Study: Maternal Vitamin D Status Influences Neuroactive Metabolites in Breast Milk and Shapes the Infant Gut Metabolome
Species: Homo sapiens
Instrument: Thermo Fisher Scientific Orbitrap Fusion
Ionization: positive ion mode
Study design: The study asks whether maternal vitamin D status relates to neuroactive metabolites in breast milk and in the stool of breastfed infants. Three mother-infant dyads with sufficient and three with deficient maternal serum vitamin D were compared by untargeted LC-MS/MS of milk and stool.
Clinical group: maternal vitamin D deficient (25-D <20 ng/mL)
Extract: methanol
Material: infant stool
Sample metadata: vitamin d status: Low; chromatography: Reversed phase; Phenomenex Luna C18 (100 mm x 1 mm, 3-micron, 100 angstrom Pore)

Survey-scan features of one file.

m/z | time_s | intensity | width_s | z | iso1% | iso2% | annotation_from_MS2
170.0599 | 610 | 1.9e5 | 6 | 1 | 13 | - |
387.6922 | 612 | 3.6e5 | 9 | 2 | 41 | - |
113.9637 | 618 | 3.0e5 | 277 | - | - | - |
478.2750 | 620 | 1.4e6 | 9 | 1 | 22 | 4 |
618.2902 | 621 | 2.2e5 | 9 | 1 | 31 | 6 |
522.2651 | 622 | 2.5e5 | 9 | 1 | 28 | - |
462.2440 | 626 | 6.1e5 | 15 | 1 | 24 | - |
220.1179 | 626 | 3.3e5 | 8 | 1 | 10 | - | C9H18NO5+
457.2175 | 628 | 7.7e5 | 13 | 1 | 23 | 4 |
187.1440 | 631 | 2.4e6 | 7 | 1 | 10 | 1 | N-(5-acetamidopentyl)acetamide, C9H18N2O2 [M+H]+
197.0669 | 636 | 3.2e5 | 7 | 1 | 8 | - |
281.0991 | 638 | 1.1e6 | 7 | 1 | 11 | - |
245.1859 | 639 | 2.8e5 | 9 | 1 | 14 | - |
261.1444 | 640 | 3.3e5 | 8 | 1 | 12 | - | gamma-Glutamylleucine, C11H20N2O5 [M+H]+
526.1959 | 642 | 5.9e5 | 9 | 1 | 24 | 5 |
407.2379 | 643 | 2.5e7 | 10 | 1 | 18 | 2 |
389.2282 | 643 | 3.2e5 | 10 | 1 | 22 | 4 |
297.0941 | 644 | 2.6e5 | 8 | 1 | 12 | - |
318.1910 | 649 | 4.8e5 | 8 | 1 | 17 | - | CAR 8:1;O2, C15H27NO6 [M+H]+
239.1488 | 650 | 4.6e5 | 11 | 1 | 12 | - | C10H23O6+
284.2067 | 650 | 4.2e5 | 10 | 1 | 12 | - |
326.0374 | 653 | 5.9e5 | 8 | 1 | 10 | 9 |
261.1444 | 655 | 3.0e5 | 8 | 1 | 12 | - | gamma-Glutamylleucine, C11H20N2O5 [M+H]+
234.1335 | 656 | 4.8e5 | 8 | 1 | 11 | 10 | Hopantenic acid, C10H19NO5 [M+H]+
393.2131 | 659 | 1.9e5 | 9 | 1 | 20 | - |
263.1389 | 661 | 4.4e5 | 46 | - | - | - |
497.7451 | 661 | 2.6e5 | 15 | 1 | 16 | - |
328.2328 | 675 | 5.5e5 | 9 | 1 | 15 | - |
283.1750 | 676 | 5.1e5 | 8 | 1 | 13 | - |
201.1597 | 681 | 6.1e5 | 8 | 1 | 11 | - | C10H20N2O2 [M+H]+
480.2333 | 682 | 1.2e6 | 9 | 1 | 26 | 4 | C23H34N3O8+
217.0971 | 682 | 3.7e5 | 7 | 1 | 13 | - |
393.1515 | 690 | 2.8e5 | 8 | 1 | 17 | - |
415.2185 | 694 | 4.4e5 | 10 | 1 | 22 | 3 | C18H31N4O7+
441.2226 | 695 | 1.6e6 | 8 | 1 | 24 | - |
372.2590 | 695 | 5.3e5 | 7 | - | - | - |
327.2012 | 695 | 5.2e5 | 8 | 1 | 15 | 2 | C14H30O8 [M+H]+
344.2278 | 695 | 4.4e5 | 8 | - | - | - | C14H30O8 [M+NH4]+
286.1397 | 697 | 2.0e5 | 8 | 1 | 14 | - | C12H20N3O5+
480.2335 | 701 | 4.4e5 | 10 | 1 | 26 | 5 | C23H34N3O8+
182.1903 | 701 | 2.4e5 | 8 | 1 | 15 | - |
260.1855 | 703 | 5.5e5 | 8 | 1 | 14 | - |
234.1336 | 703 | 2.3e5 | 8 | 1 | 13 | - |
271.0500 | 705 | 6.7e5 | 8 | 1 | 11 | - |
229.0031 | 705 | 4.6e5 | 13 | 1 | 2 | - |
312.2167 | 707 | 7.7e5 | 8 | 1 | 18 | 1 | CAR 10:2, C17H29NO4 [M+H]+
217.1219 | 707 | 7.4e5 | 8 | 2 | 21 | - |
458.2281 | 707 | 4.7e5 | 8 | 1 | 27 | - | C24H32N3O6+
371.2274 | 709 | 5.1e5 | 9 | 1 | 19 | 2 |
416.2851 | 709 | 4.8e5 | 8 | 1 | 21 | 3 |
388.2539 | 709 | 3.9e5 | 9 | 1 | 19 | - |
377.1448 | 713 | 1.5e6 | 8 | 1 | 16 | 2 | Riboflavin, C17H20N4O6 [M+H]+
180.1019 | 713 | 2.3e5 | 7 | 1 | 12 | - |
303.1913 | 717 | 6.3e5 | 8 | 1 | 15 | - | C14H27N2O5+
334.1760 | 720 | 4.1e5 | 16 | 1 | 19 | - | C17H24N3O4+
346.2223 | 721 | 3.6e5 | 8 | 1 | 18 | - | CAR 10:1;O2, C17H31NO6 [M+H]+
460.3112 | 723 | 3.7e5 | 9 | 1 | 23 | 4 |
415.2535 | 723 | 4.9e5 | 9 | 1 | 19 | 4 |
432.2799 | 723 | 4.1e5 | 9 | 1 | 21 | 4 |
265.1182 | 731 | 2.9e5 | 8 | 1 | 14 | - | Phenylacetylglutamine, C13H16N2O4 [M+H]+
215.1754 | 731 | 3.4e5 | 7 | 1 | 11 | - | C11H23N2O2+
459.2796 | 736 | 4.2e5 | 9 | 1 | 23 | - |
476.3060 | 736 | 3.7e5 | 9 | 1 | 23 | - | C20H46NO11+
504.3373 | 736 | 3.3e5 | 9 | 1 | 28 | 5 |
365.2322 | 739 | 6.3e5 | 9 | 1 | 23 | 3 | C21H33O5+
347.2216 | 739 | 2.5e5 | 9 | 1 | 23 | - | C21H31O4+
503.3056 | 746 | 3.3e5 | 9 | 1 | 25 | 5 |
520.3321 | 746 | 3.1e5 | 9 | 1 | 26 | 5 | C22H50NO12+
548.3634 | 746 | 2.2e5 | 9 | - | - | - |
205.0794 | 751 | 3.3e5 | 9 | 1 | 10 | - |
190.0498 | 752 | 1.3e6 | 9 | 1 | 10 | 1 |
286.2011 | 752 | 5.6e5 | 9 | 1 | 15 | - | CAR 8:1, C15H27NO4 [M+H]+
252.1429 | 754 | 2.6e5 | 9 | 2 | 28 | - |
466.2332 | 755 | 2.1e5 | 8 | 1 | 29 | - |
564.3582 | 756 | 2.4e5 | 9 | 1 | 26 | 5 | C24H54NO13+
547.3318 | 757 | 2.3e5 | 9 | - | - | - |
468.2488 | 757 | 3.7e5 | 8 | 1 | 29 | 5 |
570.3628 | 760 | 4.2e5 | 9 | 1 | 35 | 7 |
323.1600 | 765 | 3.7e5 | 9 | 1 | 18 | 2 |
356.2543 | 769 | 5.0e5 | 9 | 1 | 20 | - | C18H34N3O4+
158.9613 | 771 | 4.1e5 | 128 | - | - | - |
444.2047 | 778 | 4.0e5 | 8 | 1 | 25 | 4 |
222.1852 | 780 | 2.7e5 | 8 | 1 | 16 | - | C14H24NO+
300.2168 | 783 | 3.7e5 | 7 | 1 | 20 | - | CAR 9:1, C16H29NO4 [M+H]+
167.0703 | 787 | 3.5e5 | 7 | 1 | 11 | - | C9H11O3+
253.1507 | 787 | 4.3e5 | 8 | 2 | 24 | - |
591.3158 | 791 | 2.9e6 | 7 | 1 | 34 | 7 |
383.2426 | 791 | 4.5e5 | 8 | 1 | 24 | 3 | C21H35O6+
589.2999 | 792 | 1.0e7 | 8 | 1 | 31 | - |
587.2855 | 794 | 5.3e5 | 9 | 1 | 36 | - | C33H39N4O6+
424.1898 | 795 | 1.9e5 | 8 | 1 | 23 | 5 |
288.2168 | 801 | 7.0e5 | 7 | 1 | 16 | 1 |
208.0968 | 805 | 2.5e5 | 7 | 1 | 12 | - | N-acetylphenylalanine, C11H13NO3 [M+H]+
430.2255 | 817 | 1.9e5 | 8 | 1 | 24 | 5 |
302.2325 | 818 | 2.7e5 | 9 | 1 | 18 | - |
256.1454 | 821 | 4.9e5 | 9 | 2 | 28 | - |
326.1346 | 822 | 2.2e5 | 11 | - | - | - | C14H20N3O6+
452.3115 | 824 | 3.8e5 | 10 | 1 | 26 | 4 | C24H42N3O5+
546.3532 | 828 | 2.3e5 | 8 | 1 | 33 | 7 |
243.0187 | 841 | 5.0e5 | 10 | 1 | 9 | - |
299.0813 | 841 | 5.2e5 | 7 | 1 | 14 | - |
402.2846 | 844 | 8.3e5 | 8 | 1 | 23 | 3 |
358.2584 | 844 | 1.3e6 | 8 | 1 | 20 | 2 | C19H36NO5+
314.2325 | 846 | 3.2e5 | 17 | 1 | 19 | - | CAR 10:1, C17H31NO4 [M+H]+
257.1531 | 847 | 2.5e6 | 8 | 2 | 27 | - |
146.0600 | 851 | 1.2e6 | 7 | 1 | 9 | - | C9H8NO+
317.1495 | 861 | 4.3e5 | 8 | 1 | 20 | 2 | C17H21N2O4+
423.2738 | 862 | 4.5e5 | 8 | 1 | 28 | 4 | C24H39O6+
319.1651 | 865 | 7.1e5 | 7 | 1 | 19 | 2 |
358.2588 | 869 | 3.1e5 | 7 | 1 | 19 | 3 |
258.1611 | 873 | 1.9e5 | 8 | 2 | 29 | - |
316.2478 | 876 | 1.6e6 | 8 | 1 | 18 | 2 | CAR 10:0, C17H33NO4 [M+H]+
183.0780 | 877 | 1.1e6 | 8 | 1 | 7 | 1 | C6H15O4P [M+H]+
186.9562 | 880 | 3.9e5 | 43 | - | - | - |
453.2302 | 881 | 1.9e5 | 50 | 1 | 29 | 5 |
186.9562 | 888 | 3.8e5 | 12 | - | - | - |
371.2574 | 889 | 2.4e6 | 8 | 1 | 29 | 4 | C24H35O3+
407.2788 | 889 | 1.4e6 | 8 | 1 | 27 | 4 |
353.2474 | 889 | 6.6e5 | 15 | 1 | 27 | 5 | C24H33O2+
442.3159 | 889 | 3.0e5 | 8 | 1 | 29 | 4 |
389.2678 | 890 | 2.9e6 | 8 | 1 | 27 | 3 | C24H37O4+
589.3010 | 890 | 5.3e5 | 7 | 1 | 41 | 7 |
388.3056 | 890 | 3.5e5 | 7 | 1 | 22 | 3 |
171.1492 | 890 | 4.3e5 | 9 | 1 | 12 | - |
384.2742 | 892 | 9.8e5 | 8 | 1 | 24 | 3 |
271.2743 | 897 | 3.0e5 | 8 | 1 | 18 | 2 |
148.0869 | 898 | 2.0e5 | 12 | - | - | - |
587.2853 | 899 | 6.4e5 | 9 | 1 | 39 | 6 | C33H39N4O6+
285.2900 | 899 | 3.2e5 | 8 | 1 | 18 | - |
186.9562 | 901 | 3.6e5 | 6 | - | - | - |
342.2638 | 907 | 3.8e5 | 9 | 1 | 20 | - | CAR 12:1, C19H35NO4 [M+H]+
154.9902 | 908 | 1.9e5 | 401 | 1 | 4 | - |
113.9637 | 910 | 2.2e5 | 167 | - | - | - |
386.2648 | 911 | 2.2e5 | 8 | 1 | 22 | - | C19H36N3O5+
200.2373 | 914 | 3.9e5 | 7 | 1 | 14 | - |
587.2851 | 916 | 1.6e6 | 8 | 1 | 35 | 8 | C33H39N4O6+
386.2893 | 922 | 8.9e6 | 8 | 1 | 20 | 2 | C21H40NO5+
214.2529 | 924 | 3.0e5 | 7 | 1 | 16 | - |
316.2845 | 925 | 3.3e5 | 8 | 1 | 21 | 2 |
585.2698 | 925 | 3.0e5 | 8 | 1 | 38 | - |
371.2575 | 929 | 1.4e6 | 8 | 1 | 26 | 3 |
353.2475 | 929 | 1.9e5 | 8 | 1 | 27 | - |
389.2683 | 930 | 6.0e5 | 9 | 1 | 28 | 4 | C24H37O4+
272.2583 | 930 | 2.7e5 | 8 | 1 | 21 | - | C16H34NO2+
407.2789 | 931 | 6.0e5 | 10 | 1 | 28 | 4 |
516.2078 | 933 | 2.2e5 | 10 | 1 | 30 | 8 |
136.0215 | 934 | 3.9e6 | 2 | - | - | - |
136.0215 | 935 | 5.6e6 | 2 | - | - | - |
144.1382 | 938 | 2.6e5 | 9 | 1 | 8 | - |
356.2795 | 938 | 2.6e5 | 8 | - | - | - | CAR 13:1, C20H37NO4 [M+H]+
368.2795 | 939 | 4.5e5 | 8 | 1 | 24 | - | CAR 14:2, C21H37NO4 [M+H]+
136.0214 | 940 | 1.1e7 | 9 | 1 | 0 | - |
137.0247 | 943 | 7.7e5 | 16 | 1 | 3 | - |
138.0172 | 943 | 4.6e5 | 16 | - | - | - |
344.2790 | 944 | 1.9e6 | 8 | 1 | 19 | - |
136.0215 | 945 | 8.5e6 | 1 | - | - | - |
382.2949 | 946 | 4.1e5 | 8 | 1 | 26 | 3 | CAR 15:2, C22H39NO4 [M+H]+
274.2740 | 946 | 3.3e5 | 8 | 1 | 16 | - |
136.0214 | 949 | 6.9e6 | 5 | - | - | - |
298.2739 | 953 | 2.0e5 | 9 | 1 | 22 | - |
355.2626 | 955 | 1.7e6 | 9 | 1 | 23 | 3 |
271.0600 | 955 | 2.7e5 | 8 | 1 | 18 | - |
373.2730 | 956 | 2.1e6 | 13 | 1 | 24 | - |
391.2839 | 956 | 7.1e5 | 14 | 1 | 27 | 3 | C24H39O4+
136.0215 | 958 | 3.5e6 | 6 | - | - | - |
455.3362 | 959 | 2.9e5 | 10 | - | - | - | C26H47O6+
419.3152 | 960 | 2.5e5 | 10 | - | - | - | C26H43O4+
407.2782 | 960 | 2.6e6 | 9 | 1 | 23 | 3 | C24H39O5+
136.0215 | 963 | 2.5e6 | 6 | - | - | - |
250.1120 | 963 | 4.4e5 | 8 | 1 | 12 | 4 |
358.2951 | 963 | 3.4e5 | 10 | 1 | 21 | 3 | CAR 13:0, C20H39NO4 [M+H]+
468.2121 | 963 | 3.0e5 | 9 | 1 | 31 | 6 |
337.1982 | 963 | 2.2e5 | 8 | 1 | 16 | - |
389.2679 | 964 | 1.8e6 | 8 | 1 | 25 | 3 |
467.2044 | 964 | 2.9e5 | 10 | - | - | - |
288.2893 | 970 | 1.6e6 | 16 | 1 | 18 | 2 |
405.2633 | 971 | 2.1e5 | 13 | 1 | 26 | - | 3a-7,12-diketo-cholanic-acid, C24H36O5 [M+H]+
318.3000 | 974 | 7.2e5 | 8 | 1 | 20 | 2 |
370.2951 | 974 | 3.3e5 | 11 | 1 | 23 | 3 | C21H40NO4+
303.0583 | 978 | 2.2e5 | 49 | - | - | - |
466.3158 | 982 | 2.7e5 | 8 | 1 | 31 | - | C26H44NO6+
355.2627 | 988 | 1.7e6 | 11 | 1 | 26 | 3 |
329.2798 | 989 | 3.0e5 | 8 | 1 | 21 | - | Lauroyl Lysine, C18H36N2O3 [M+H]+
373.2729 | 991 | 9.3e6 | 9 | 1 | 24 | 3 |
391.2833 | 991 | 2.7e6 | 9 | 1 | 23 | 3 | C24H39O4+
300.2892 | 993 | 8.4e6 | 8 | 1 | 18 | 2 |
282.2787 | 993 | 2.0e6 | 8 | 1 | 17 | 2 |
396.3105 | 995 | 3.7e5 | 8 | 1 | 25 | 4 | CAR 16:2, C23H41NO4 [M+H]+
191.1641 | 997 | 3.2e6 | 9 | 1 | 11 | 1 | C10H23O3+
213.1460 | 997 | 1.8e6 | 9 | 1 | 10 | 1 |
115.1117 | 997 | 3.4e5 | 9 | 1 | 7 | - |
173.1536 | 997 | 3.2e5 | 9 | 1 | 12 | - |
552.3345 | 999 | 3.3e5 | 9 | 1 | 38 | 5 |
353.2469 | 1004 | 2.1e6 | 8 | 1 | 24 | 3 | C24H33O2+
389.2678 | 1004 | 5.3e6 | 9 | 1 | 23 | 3 | C24H37O4+
371.2578 | 1006 | 9.0e5 | 10 | 1 | 28 | 4 |
424.3054 | 1006 | 3.9e5 | 10 | 1 | 27 | 5 |
335.2369 | 1006 | 2.8e5 | 9 | 1 | 26 | 3 | C24H31O+
407.2783 | 1009 | 9.6e6 | 9 | 1 | 24 | 3 |
302.3049 | 1009 | 4.1e6 | 9 | 1 | 17 | 2 |
